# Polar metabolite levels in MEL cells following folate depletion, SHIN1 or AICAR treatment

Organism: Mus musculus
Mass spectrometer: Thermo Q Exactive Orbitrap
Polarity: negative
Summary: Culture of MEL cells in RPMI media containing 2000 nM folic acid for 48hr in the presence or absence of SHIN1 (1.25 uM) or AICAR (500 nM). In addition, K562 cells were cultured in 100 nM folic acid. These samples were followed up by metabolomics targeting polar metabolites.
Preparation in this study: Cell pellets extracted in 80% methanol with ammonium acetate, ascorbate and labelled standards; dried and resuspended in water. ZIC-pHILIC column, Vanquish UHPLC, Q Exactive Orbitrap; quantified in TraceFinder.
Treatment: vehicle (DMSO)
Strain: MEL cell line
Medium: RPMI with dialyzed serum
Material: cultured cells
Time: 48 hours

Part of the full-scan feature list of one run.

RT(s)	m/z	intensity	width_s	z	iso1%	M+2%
407	354.068	1.1e5	35	-	-	-
407	361.057	9.5e4	20	-	-	-
408	253.031	1.6e5	36	-	-	-
411	333.062	1.0e5	22	-	-	-
411	248.002	8.8e4	34	-	-	-
412	243.062	1.3e5	26	-	-	-
415	300.036	4.8e5	58	-	-	-
415	334.058	3.6e5	19	-	-	-
417	200.104	1.2e5	28	-	-	-
420	117.004	1.4e5	52	-	-	-
420	224.004	1.2e5	32	-	-	-
421	208.010	1.6e5	28	-	-	-
421	242.015	1.4e5	28	-	-	-
423	239.077	6.8e4	74	-	-	-
426	134.046	8.2e5	17	1	5	-
426	99.006	2.4e5	47	-	-	-
426	305.099	9.0e4	16	-	-	-
426	277.084	8.9e4	11	-	-	-
428	141.017	4.6e5	31	-	-	-
428	212.004	9.6e4	20	-	-	-
428	283.078	8.8e4	19	-	-	-
428	278.068	7.7e4	13	-	-	-
428	202.026	7.4e4	19	-	-	-
428	290.068	7.3e4	12	-	-	-
430	155.002	4.2e5	78	-	-	-
430	132.982	2.5e5	44	-	-	-
430	270.101	1.3e5	52	-	-	-
433	201.025	8.7e5	19	-	-	-
433	231.051	8.4e5	14	1	10	-
433	217.003	4.2e5	17	-	-	-
433	174.992	3.9e5	32	-	-	-
433	287.052	3.0e5	14	-	-	-
435	260.040	1.0e6	11	-	-	-
435	170.009	5.6e5	9	-	-	-
435	361.042	5.2e5	7	-	-	-
435	259.057	5.1e5	24	-	-	-
435	302.051	3.8e5	16	-	-	-
435	364.088	3.1e5	9	-	-	-
435	231.062	1.6e5	14	-	-	-
435	116.071	1.4e5	14	-	-	-
435	150.017	1.4e5	9	-	-	-
437	128.983	9.4e5	14	-	-	-
437	148.985	9.4e5	9	-	-	-
437	128.007	9.0e5	9	-	-	-
437	189.004	8.9e5	11	-	-	-
437	320.062	8.5e5	48	1	18	-
437	350.109	8.4e5	9	-	-	-
437	335.062	7.4e5	9	-	-	-
437	263.040	7.3e5	11	-	-	-
437	397.039	7.1e5	9	-	-	-
437	161.045	7.0e5	7	-	-	-
437	202.035	6.9e5	9	-	-	-
437	300.072	6.8e5	14	-	-	-
437	139.999	6.6e5	14	-	-	-
437	293.051	6.4e5	11	-	-	-
437	231.014	6.1e5	18	-	-	-
437	320.043	5.6e5	11	-	-	-
437	125.996	5.5e5	11	-	-	-
437	250.020	5.5e5	9	-	-	-
437	142.014	5.3e5	14	-	-	-
437	227.000	4.9e5	9	-	-	-
437	236.041	4.7e5	11	-	-	-
437	156.030	4.7e5	11	-	-	-
437	131.035	4.6e5	11	-	-	-
437	290.051	4.4e5	11	-	-	-
437	203.067	4.4e5	9	-	-	-
437	193.035	4.2e5	14	-	-	-
437	286.056	4.1e5	11	-	-	-
437	119.035	4.0e5	14	-	-	-
437	344.062	4.0e5	11	-	-	-
437	329.015	4.0e5	7	-	-	-
437	295.066	3.9e5	9	-	-	-
437	291.035	3.9e5	14	-	-	-
437	259.009	3.4e5	14	-	-	-
437	379.052	3.4e5	14	-	-	-
437	192.051	3.0e5	9	-	-	-
437	126.019	2.9e5	11	-	-	-
437	327.035	2.9e5	9	-	-	-
437	199.024	2.9e5	11	-	-	-
437	284.040	2.8e5	9	-	-	-
437	373.088	2.7e5	9	-	-	-
437	113.024	2.6e5	11	-	-	-
437	204.015	2.5e5	11	-	-	-
437	331.030	2.5e5	11	-	-	-
437	244.046	2.5e5	11	-	-	-
437	274.056	2.4e5	14	-	-	-
437	332.062	2.4e5	23	-	-	-
437	256.046	2.4e5	9	-	-	-
437	204.051	2.3e5	11	-	-	-
437	333.046	2.3e5	11	-	-	-
437	362.073	2.3e5	11	-	-	-
437	292.067	2.2e5	30	-	-	-
437	153.019	2.2e5	11	-	-	-
437	189.040	2.2e5	11	-	-	-
437	184.025	2.1e5	11	-	-	-
437	264.072	2.1e5	14	-	-	-
437	246.061	2.1e5	11	-	-	-
437	319.047	2.1e5	9	-	-	-
437	278.051	2.1e5	9	-	-	-
437	251.040	2.0e5	9	-	-	-
437	230.030	2.0e5	11	-	-	-
437	232.046	1.9e5	14	-	-	-
437	272.040	1.9e5	25	-	-	-
437	429.078	1.8e5	23	-	-	-
437	359.073	1.7e5	7	-	-	-
437	341.062	1.7e5	9	-	-	-
437	262.056	1.6e5	9	-	-	-
437	123.902	1.6e5	21	-	-	-
437	198.040	1.5e5	23	-	-	-
437	154.014	1.5e5	14	-	-	-
437	228.051	1.5e5	23	-	-	-
437	235.057	1.4e5	14	-	-	-
437	289.067	1.3e5	14	-	-	-
440	351.057	1.0e6	9	-	-	-
440	275.040	9.4e5	14	-	-	-
440	399.078	8.9e5	9	-	-	-
440	76.012	8.9e5	9	-	-	-
440	200.020	8.2e5	14	-	-	-
440	218.030	7.7e5	11	-	-	-
440	407.062	7.3e5	9	-	-	-
440	361.033	7.2e5	9	-	-	-
440	245.030	6.7e5	11	-	-	-
440	219.014	6.5e5	11	-	-	-
440	171.041	6.0e5	11	-	-	-
440	72.993	6.0e5	14	-	-	-
440	349.041	5.6e5	11	-	-	-
440	101.005	4.7e5	9	-	-	-
440	116.983	4.3e5	11	-	-	-
440	112.051	3.9e5	7	-	-	-
440	238.020	3.7e5	9	-	-	-
440	187.094	3.5e5	9	-	-	-
440	393.048	3.4e5	9	-	-	-
440	360.037	3.3e5	9	-	-	-
440	77.013	2.8e5	9	-	-	-
440	316.067	2.6e5	14	-	-	-
440	160.025	2.6e5	23	-	-	-
440	201.004	2.5e5	11	-	-	-
440	180.975	2.3e5	9	-	-	-
440	305.051	2.2e5	23	-	-	-
440	184.036	2.2e5	9	-	-	-
440	280.067	2.0e5	9	-	-	-
440	168.030	1.9e5	11	-	-	-
440	364.033	1.9e5	11	-	-	-
440	112.012	1.9e5	11	-	-	-
440	258.025	1.9e5	21	-	-	-
440	243.014	1.8e5	16	-	-	-
440	273.025	1.7e5	11	-	-	-
440	213.052	1.1e5	16	-	-	-
442	329.062	8.8e5	11	-	-	-
442	275.021	7.1e5	14	-	-	-
442	173.056	6.6e5	9	-	-	-
442	387.037	6.5e5	14	-	-	-
442	112.988	5.3e5	14	-	-	-
442	245.011	5.1e5	9	-	-	-
442	221.066	4.8e5	14	-	-	-
442	346.022	4.3e5	9	-	-	-
442	423.058	3.8e5	14	-	-	-
442	71.014	3.8e5	21	-	-	-
442	323.061	3.7e5	18	-	-	-
442	162.041	3.6e5	16	-	-	-
442	116.035	3.4e5	18	-	-	-
442	303.035	3.3e5	14	-	-	-
442	188.020	2.8e5	16	-	-	-
442	274.025	2.4e5	11	-	-	-
442	73.029	1.7e5	11	-	-	-
442	268.057	1.6e5	9	-	-	-
442	281.051	1.5e5	9	-	-	-
442	115.040	1.4e5	16	-	-	-
442	100.012	1.1e5	14	-	-	-
444	334.022	7.0e5	11	-	-	-
444	361.022	6.3e5	11	-	-	-
444	367.051	5.8e5	11	-	-	-
444	388.052	4.4e5	11	1	23	-
444	374.041	3.1e5	9	-	-	-
444	368.046	2.9e5	11	-	-	-
444	198.002	2.8e5	11	-	-	-
444	360.026	1.6e5	7	-	-	-
444	98.025	1.5e5	18	-	-	-
444	292.030	1.5e5	9	-	-	-
444	307.030	1.4e5	9	-	-	-
444	504.079	1.3e5	7	1	9	-
444	256.993	1.0e5	11	-	-	-
444	72.009	1.0e5	9	-	-	-
446	390.036	8.4e5	9	-	-	-
446	315.016	6.7e5	9	-	-	-
446	113.996	5.5e5	9	-	-	-
446	335.042	3.4e5	11	-	-	-
446	141.030	3.0e5	18	-	-	-
446	217.016	2.0e5	14	-	-	-
446	331.011	1.7e5	9	-	-	-
446	336.057	6.8e4	9	-	-	-
449	289.020	7.6e5	30	-	-	-
449	85.029	6.3e5	21	-	-	-
449	99.020	5.5e5	11	-	-	-
449	345.027	5.2e5	16	-	-	-
449	294.993	4.8e5	11	-	-	-
449	363.037	3.8e5	11	-	-	-
449	372.970	3.7e5	9	-	-	-
449	405.048	3.3e5	9	-	-	-
449	293.175	2.2e5	55	-	-	-
